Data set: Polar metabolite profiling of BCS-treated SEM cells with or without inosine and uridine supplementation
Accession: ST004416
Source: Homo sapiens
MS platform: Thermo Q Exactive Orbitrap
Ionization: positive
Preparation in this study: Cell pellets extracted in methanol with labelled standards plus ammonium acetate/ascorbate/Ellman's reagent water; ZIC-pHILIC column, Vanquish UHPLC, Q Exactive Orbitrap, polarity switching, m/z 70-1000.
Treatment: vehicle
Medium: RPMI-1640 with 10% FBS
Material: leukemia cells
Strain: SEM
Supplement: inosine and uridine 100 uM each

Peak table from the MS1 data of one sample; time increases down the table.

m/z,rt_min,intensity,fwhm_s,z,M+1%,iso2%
265.055,10.09,1.1e5,13,-,-,-
225.039,10.09,1.1e5,24,-,-,-
147.029,10.09,1.1e5,44,-,-,-
300.092,10.09,1.1e5,16,-,-,-
113.023,10.09,1.0e5,24,-,-,-
195.029,10.09,9.2e4,6,-,-,-
341.090,10.09,8.8e4,14,-,-,-
357.081,10.09,7.6e4,10,-,-,-
407.081,10.09,7.4e4,16,-,-,-
175.148,10.09,6.8e4,17,-,-,-
275.039,10.11,7.9e5,15,1,15,-
304.066,10.11,7.6e5,16,1,15,-
321.092,10.11,7.4e5,5,-,-,-
219.050,10.11,5.8e5,14,-,-,-
350.071,10.11,5.7e5,17,-,-,-
441.066,10.11,4.5e5,16,-,-,-
567.062,10.11,3.2e5,15,-,-,-
476.034,10.11,1.7e5,9,-,-,-
196.060,10.11,1.5e5,15,-,-,-
218.066,10.11,1.2e5,30,-,-,-
212.056,10.11,8.1e4,20,-,-,-
165.018,10.11,8.1e4,9,-,-,-
197.045,10.11,7.0e4,13,-,-,-
335.058,10.13,3.7e5,16,-,-,-
200.040,10.13,1.9e5,26,-,-,-
345.081,10.13,1.6e5,26,-,-,-
438.095,10.13,1.2e5,44,-,-,-
189.039,10.13,7.0e4,14,-,-,-
185.044,10.13,6.4e4,9,-,-,-
443.067,10.15,2.4e5,15,-,-,-
97.027,10.15,1.3e5,23,-,-,-
241.067,10.15,9.6e4,22,-,-,-
230.175,10.15,9.5e4,139,-,-,-
214.099,10.15,9.3e4,58,-,-,-
212.085,10.15,7.4e4,134,-,-,-
261.060,10.17,4.6e5,28,-,-,-
279.071,10.17,3.3e5,28,-,-,-
97.029,10.17,2.8e5,16,-,-,-
330.103,10.17,2.6e5,16,-,-,-
295.065,10.17,2.5e5,15,-,-,-
